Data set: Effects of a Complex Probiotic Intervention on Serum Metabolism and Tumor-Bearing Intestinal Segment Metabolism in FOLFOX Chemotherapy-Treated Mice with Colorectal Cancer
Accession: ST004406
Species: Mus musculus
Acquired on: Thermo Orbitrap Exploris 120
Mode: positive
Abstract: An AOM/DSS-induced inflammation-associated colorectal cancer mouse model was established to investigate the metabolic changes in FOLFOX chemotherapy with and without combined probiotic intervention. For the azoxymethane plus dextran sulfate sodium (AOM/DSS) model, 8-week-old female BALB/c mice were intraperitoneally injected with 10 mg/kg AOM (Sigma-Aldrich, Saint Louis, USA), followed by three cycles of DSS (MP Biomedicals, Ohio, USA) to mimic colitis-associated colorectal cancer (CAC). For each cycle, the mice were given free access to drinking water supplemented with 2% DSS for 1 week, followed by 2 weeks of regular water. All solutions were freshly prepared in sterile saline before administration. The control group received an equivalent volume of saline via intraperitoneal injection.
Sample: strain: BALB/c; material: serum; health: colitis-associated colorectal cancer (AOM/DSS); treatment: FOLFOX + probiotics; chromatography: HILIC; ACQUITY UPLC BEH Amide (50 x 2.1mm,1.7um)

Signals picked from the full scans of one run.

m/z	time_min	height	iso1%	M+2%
528.849	3.43	1.4e6	-	-
552.810	3.43	1.3e6	-	-
318.900	3.43	1.1e6	-	-
614.811	3.43	1.0e6	-	-
530.828	3.43	9.5e5	-	-
568.842	3.43	7.0e5	-	-
782.775	3.43	6.0e5	-	-
636.793	3.43	5.7e5	-	-
634.815	3.43	5.6e5	-	-
265.111	3.43	5.5e5	-	-
718.797	3.43	4.1e5	-	-
804.758	3.43	3.9e5	-	-
780.801	3.43	3.3e5	-	-
85.132	3.43	3.0e5	-	-
826.738	3.43	2.8e5	-	-
824.760	3.43	2.7e5	-	-
674.836	3.43	2.6e5	-	-
758.814	3.43	2.6e5	-	-
568.868	3.43	2.5e5	-	-
802.779	3.43	2.5e5	-	-
696.816	3.43	2.5e5	-	-
833.784	3.43	2.2e5	-	-
252.928	3.43	2.2e5	-	-
385.940	3.43	2.1e5	-	-
561.828	3.43	2.1e5	-	-
764.738	3.43	1.9e5	-	-
302.974	3.43	1.4e5	-	-
674.802	3.43	1.4e5	-	-
926.781	3.43	1.3e5	-	-
424.864	3.44	1.4e6	-	-
486.839	3.44	1.2e6	-	-
570.847	3.44	9.6e5	10	-
698.795	3.44	8.6e5	-	-
508.846	3.44	8.5e5	-	-
402.882	3.44	8.4e5	-	-
486.864	3.44	7.5e5	-	-
120.102	3.44	6.1e5	-	-
822.793	3.44	5.2e5	22	-
658.774	3.44	4.5e5	-	-
720.775	3.44	4.0e5	-	-
144.927	3.44	3.9e5	-	-
464.882	3.44	3.2e5	-	-
1074.740	3.44	3.1e5	-	-
126.103	3.44	2.8e5	-	-
208.938	3.44	2.6e5	-	-
125.021	3.44	2.6e5	-	-
296.918	3.44	2.6e5	-	-
950.740	3.44	2.4e5	-	-
864.786	3.44	2.3e5	-	-
917.766	3.44	2.2e5	-	-
526.883	3.44	1.9e5	-	-
1116.733	3.44	1.4e5	-	-
531.824	3.44	1.4e5	-	-
981.739	3.44	1.3e5	-	-
798.831	3.44	1.2e5	-	-
1050.779	3.44	1.1e5	-	-
247.004	3.44	1.1e5	-	-
176.128	3.45	1.3e6	-	-
592.829	3.45	1.1e6	10	-
654.829	3.45	9.9e5	13	-
676.811	3.45	9.5e5	11	-
103.039	3.45	6.5e5	-	-
906.773	3.45	6.2e5	21	-
163.110	3.45	6.1e5	-	-
738.811	3.45	5.1e5	18	-
632.847	3.45	5.0e5	-	-
102.091	3.45	4.5e5	-	-
760.793	3.45	4.5e5	-	-
319.895	3.45	4.3e5	-	-
800.811	3.45	4.1e5	21	-
884.789	3.45	4.0e5	37	-
990.758	3.45	3.9e5	-	-
928.754	3.45	3.8e5	25	-
359.888	3.45	3.3e5	-	-
1052.760	3.45	3.3e5	31	-
968.777	3.45	3.2e5	-	-
1136.743	3.45	3.1e5	-	-
592.803	3.45	2.9e5	-	-
844.776	3.45	2.9e5	-	-
548.865	3.45	2.9e5	-	-
959.757	3.45	2.1e5	-	-
1158.724	3.45	1.9e5	-	-
749.801	3.45	1.9e5	-	-
853.794	3.45	1.8e5	-	-
948.765	3.45	1.7e5	76	-
1001.748	3.45	1.7e5	-	-
1043.739	3.45	1.5e5	63	-
1034.720	3.45	1.5e5	-	-
769.811	3.45	1.5e5	-	-
937.777	3.45	1.5e5	-	-
441.891	3.45	1.4e5	-	-
979.768	3.45	1.4e5	-	-
247.140	3.45	1.4e5	-	-
1021.758	3.45	1.4e5	-	-
1085.732	3.45	1.4e5	-	-
966.798	3.45	1.4e5	-	-
250.892	3.45	1.3e5	-	-
1032.748	3.45	1.3e5	90	-
820.814	3.45	1.2e5	-	-
509.843	3.45	1.1e5	-	-
1180.704	3.45	1.1e5	-	-
991.259	3.45	9.8e4	-	-
358.892	3.46	2.6e5	-	-
1012.740	3.46	2.6e5	-	-
425.859	3.46	2.5e5	-	-
895.785	3.46	1.8e5	-	-
465.852	3.46	1.7e5	-	-
290.884	3.46	1.5e5	-	-
356.856	3.46	1.4e5	-	-
507.862	3.46	9.5e4	-	-
615.808	3.46	9.2e4	-	-
396.848	3.46	7.8e4	-	-
918.266	3.46	7.6e4	-	-
438.859	3.46	5.4e4	-	-
203.139	3.47	2.8e5	-	-
208.156	3.47	4.8e4	-	-
118.061	3.48	2.6e5	-	-
342.191	3.48	2.6e5	18	-
125.082	3.48	2.0e5	-	-
198.124	3.48	1.4e5	-	-
204.134	3.48	6.5e4	-	-
99.055	3.50	1.9e6	5	-
132.083	3.50	1.3e5	-	-
233.113	3.50	1.1e5	-	-
170.033	3.50	9.0e4	-	-
246.133	3.50	7.9e4	-	-
134.081	3.50	6.9e4	-	-
184.920	3.50	6.3e4	-	-
173.078	3.50	6.3e4	-	-
117.079	3.50	5.9e4	-	-
295.129	3.50	5.3e4	-	-
164.029	3.50	4.8e4	-	-
146.092	3.51	3.0e6	5	2
330.191	3.51	2.6e6	17	-
255.097	3.51	1.4e6	10	-
123.055	3.51	7.6e5	8	-
130.097	3.51	6.0e5	6	-
104.107	3.51	5.7e5	-	-
344.207	3.51	4.3e5	-	-
111.055	3.51	4.2e5	-	-
288.075	3.51	4.1e5	-	-
204.123	3.51	3.5e5	-	-
75.055	3.51	1.3e5	-	-
153.063	3.51	1.1e5	-	-
188.128	3.51	1.0e5	-	-
132.072	3.51	9.9e4	-	-
76.076	3.51	7.7e4	-	-
328.175	3.51	7.7e4	-	-
126.022	3.51	5.5e4	-	-
203.053	3.51	4.6e4	-	-
197.090	3.52	2.1e5	-	-
70.065	3.52	2.0e5	-	-
199.119	3.52	7.9e4	-	-
158.165	3.52	6.5e4	-	-
173.071	3.52	5.5e4	-	-
129.066	3.53	2.1e6	5	-
175.108	3.53	5.6e5	7	-
365.105	3.53	2.6e5	-	-
160.097	3.53	1.2e5	-	-
261.144	3.53	1.2e5	-	-
71.060	3.53	7.9e4	-	-
168.077	3.53	6.5e4	-	-
332.207	3.55	4.7e5	-	-
85.076	3.55	1.4e5	-	-
143.118	3.55	1.3e5	-	-
386.217	3.55	1.2e5	-	-
127.098	3.55	1.1e5	-	-
99.092	3.55	1.1e5	-	-
155.045	3.55	8.7e4	-	-
151.062	3.55	5.8e4	-	-
367.143	3.56	6.6e5	17	-
362.217	3.56	2.5e5	-	-
278.076	3.56	1.9e5	-	-
156.102	3.56	1.5e5	-	-
246.079	3.56	1.4e5	-	-
81.045	3.56	1.1e5	-	-
143.082	3.56	9.8e4	-	-
228.069	3.56	8.7e4	-	-
124.087	3.56	5.5e4	-	-
110.060	3.56	5.1e4	-	-
170.129	3.56	5.0e4	-	-
224.128	3.56	4.8e4	-	-
256.094	3.57	6.4e5	12	-
190.144	3.57	3.7e5	-	-
406.132	3.57	2.4e5	-	-
281.150	3.57	2.0e5	-	-
197.103	3.57	1.8e5	-	-
162.076	3.57	8.7e4	-	-
351.182	3.57	7.7e4	-	-
316.188	3.57	7.7e4	-	-
120.081	3.57	5.7e4	-	-
141.066	3.57	5.2e4	-	-
219.134	3.59	1.5e6	-	-
121.079	3.59	2.0e5	-	-
250.178	3.59	2.0e5	-	-
158.013	3.59	1.6e5	-	-
190.082	3.59	1.6e5	-	-
429.210	3.59	1.3e5	20	-
194.102	3.59	1.2e5	-	-
114.055	3.59	1.2e5	-	-
197.140	3.59	1.1e5	-	-
87.055	3.59	9.8e4	-	-
114.077	3.59	8.5e4	-	-
153.088	3.59	7.1e4	-	-
184.108	3.59	5.4e4	-	-
193.134	3.59	4.4e4	-	-
117.066	3.60	8.4e5	8	-
122.076	3.60	6.4e5	-	-
279.051	3.60	5.6e5	-	-
204.003	3.60	2.8e5	-	-
95.060	3.60	2.2e5	-	-
181.029	3.60	2.1e5	-	-
160.108	3.60	2.0e5	-	-
276.126	3.60	1.7e5	-	-
165.051	3.60	1.6e5	-	-
88.022	3.60	1.6e5	-	-
98.071	3.60	1.4e5	-	-
170.025	3.60	1.3e5	-	-
149.042	3.60	1.2e5	-	-
120.011	3.60	1.1e5	-	-
139.061	3.60	1.1e5	-	-
214.112	3.60	8.6e4	-	-
142.086	3.60	5.4e4	-	-
252.157	3.60	5.3e4	-	-
404.873	3.60	5.1e4	-	-
112.087	3.61	1.6e6	6	-
104.071	3.61	1.4e6	-	-
74.096	3.61	7.5e5	-	-
87.044	3.61	4.1e5	-	-
358.186	3.61	3.6e5	-	-
86.060	3.61	3.3e5	-	-
102.066	3.61	1.2e5	-	-
266.173	3.61	9.9e4	-	-
173.103	3.61	8.9e4	-	-
290.269	3.61	7.2e4	-	-
275.277	3.61	7.0e4	-	-
76.039	3.61	6.2e4	-	-
136.062	3.61	6.1e4	-	-
157.061	3.61	5.8e4	-	-
165.066	3.61	5.5e4	-	-
128.082	3.61	5.5e4	-	-
113.071	3.61	5.1e4	-	-
93.082	3.63	3.0e6	-	-
92.098	3.63	2.5e6	-	-
174.087	3.63	4.5e5	9	-
109.102	3.63	1.8e5	-	-
125.071	3.63	1.0e5	-	-
202.071	3.63	5.4e4	-	-
102.128	3.63	5.3e4	-	-
659.336	3.64	9.5e5	-	-
276.155	3.64	5.2e5	-	-
203.114	3.64	2.5e5	-	-
216.134	3.64	1.2e5	-	-
209.128	3.64	7.7e4	-	-
434.188	3.64	6.7e4	-	-
231.108	3.64	6.6e4	-	-
189.123	3.64	6.5e4	-	-
241.155	3.65	2.0e6	13	-
84.044	3.65	1.9e6	-	-
283.083	3.65	1.6e6	-	-
244.075	3.65	9.1e5	-	-
261.102	3.65	5.3e5	-	-
220.106	3.65	4.8e5	-	-
299.057	3.65	3.2e5	-	-
231.170	3.65	3.1e5	-	-
314.160	3.65	2.5e5	-	-
379.008	3.65	1.3e5	-	-
132.113	3.65	1.3e5	-	-
115.087	3.65	1.2e5	-	-
174.113	3.65	1.1e5	-	-
298.000	3.65	8.9e4	-	-
217.154	3.65	7.8e4	-	-
400.990	3.65	7.2e4	-	-
358.979	3.65	6.7e4	-	-
381.982	3.65	6.3e4	-	-
294.050	3.65	5.6e4	-	-
145.109	3.65	5.4e4	-	-
424.951	3.65	5.3e4	-	-
113.107	3.65	4.7e4	-	-
267.134	3.67	1.8e6	-	-
120.066	3.67	1.0e6	5	-
157.083	3.67	5.4e5	-	-
132.102	3.67	4.9e5	-	-
166.053	3.67	2.7e5	-	-
147.068	3.67	2.2e5	-	-
318.987	3.67	1.5e5	-	-
276.196	3.67	1.0e5	-	-
91.050	3.67	8.2e4	-	-
131.082	3.67	7.6e4	-	-
138.077	3.67	6.5e4	-	-
337.143	3.67	6.3e4	-	-
97.051	3.67	6.1e4	-	-
200.023	3.67	5.7e4	-	-
403.964	3.67	5.0e4	-	-
176.116	3.67	4.8e4	-	-
98.060	3.67	4.7e4	-	-
297.144	3.68	1.4e5	-	-
166.086	3.68	9.9e4	-	-
213.098	3.68	9.0e4	-	-
186.149	3.68	8.7e4	-	-
171.113	3.68	6.7e4	-	-
145.061	3.68	5.8e4	-	-
163.050	3.68	4.6e4	-	-
176.128	3.69	2.3e6	8	-
262.128	3.69	5.4e5	-	-
253.015	3.69	2.6e5	-	-
289.125	3.69	2.0e5	-	-
213.022	3.69	1.8e5	-	-
172.133	3.69	1.0e5	-	-
182.081	3.69	9.6e4	-	-
96.056	3.69	7.9e4	-	-
188.035	3.69	7.9e4	-	-
281.048	3.69	7.2e4	-	-
226.180	3.69	5.8e4	-	-
178.058	3.69	4.7e4	-	-
289.071	3.69	4.5e4	-	-
239.149	3.69	4.5e4	-	-
191.040	3.71	1.9e6	6	-
185.032	3.71	1.2e6	5	-
101.071	3.71	8.4e5	-	-
151.048	3.71	6.5e5	-	-
359.091	3.71	6.0e5	10	-
152.032	3.71	5.8e5	-	-
359.124	3.71	4.1e5	-	-
192.098	3.71	3.9e5	-	-
148.074	3.71	3.3e5	-	-
214.107	3.71	2.6e5	-	-
430.162	3.71	1.9e5	-	-
444.069	3.71	1.5e5	-	-
207.014	3.71	1.5e5	-	-
133.097	3.71	1.4e5	-	-
174.149	3.71	1.4e5	-	-
375.098	3.71	1.2e5	-	-
381.073	3.71	1.2e5	-	-
167.022	3.71	1.1e5	-	-
295.025	3.71	1.1e5	-	-
288.087	3.71	1.1e5	-	-
273.043	3.71	1.0e5	-	-
612.120	3.71	9.9e4	-	-
159.088	3.71	7.0e4	-	-
131.047	3.71	6.3e4	-	-
457.161	3.71	5.5e4	-	-
360.201	3.72	1.4e6	17	-
527.143	3.72	3.1e5	-	-
228.196	3.72	1.5e5	-	-
465.056	3.72	7.8e4	-	-
446.136	3.72	6.6e4	-	-
118.086	3.73	8.2e5	-	-
464.117	3.73	4.7e5	-	-
140.002	3.73	4.5e5	-	-
616.194	3.73	3.3e5	-	-
101.060	3.73	3.1e5	-	-
449.200	3.73	2.0e5	-	-
492.669	3.74	5.1e5	-	-
365.069	3.74	3.8e5	-	-
161.130	3.74	3.3e5	-	-
318.077	3.74	2.0e5	-	-
616.227	3.74	1.5e5	-	-
198.974	3.74	1.5e5	-	-
570.458	3.74	1.2e5	-	-
130.045	3.74	1.1e5	-	-
482.405	3.74	1.1e5	-	-
685.203	3.74	1.1e5	-	-
611.185	3.74	1.0e5	-	-
92.037	3.74	9.3e4	-	-
199.999	3.74	8.6e4	-	-
705.245	3.75	3.0e6	26	-
262.103	3.75	2.9e6	-	-
336.087	3.75	2.6e6	15	-
404.130	3.75	2.3e6	13	-
780.282	3.75	2.1e6	-	-
622.173	3.75	1.8e6	19	-
384.065	3.75	1.6e6	-	-
386.120	3.75	1.4e6	14	-
483.187	3.75	1.4e6	-	-
125.000	3.75	1.4e6	-	-
521.181	3.75	1.3e6	-	-
530.187	3.75	1.0e6	-	-
501.197	3.75	9.2e5	-	-
283.110	3.75	8.6e5	-	-
261.605	3.75	8.6e5	-	-
539.155	3.75	8.2e5	-	-
426.113	3.75	7.6e5	-	-
559.178	3.75	6.3e5	-	-
619.195	3.75	6.2e5	-	-
240.099	3.75	5.8e5	-	-
385.124	3.75	5.6e5	-	-
403.134	3.75	4.9e5	-	-
124.997	3.75	4.9e5	-	-
360.124	3.75	4.4e5	-	-
71.072	3.75	4.3e5	-	-
383.069	3.75	4.1e5	-	-
408.643	3.75	4.1e5	-	-
86.097	3.75	3.9e5	-	-
344.073	3.75	3.4e5	-	-
98.985	3.75	3.2e5	-	-
86.095	3.75	3.2e5	-	-
368.109	3.75	2.7e5	-	-
535.157	3.75	2.2e5	-	-
98.982	3.75	2.0e5	-	-
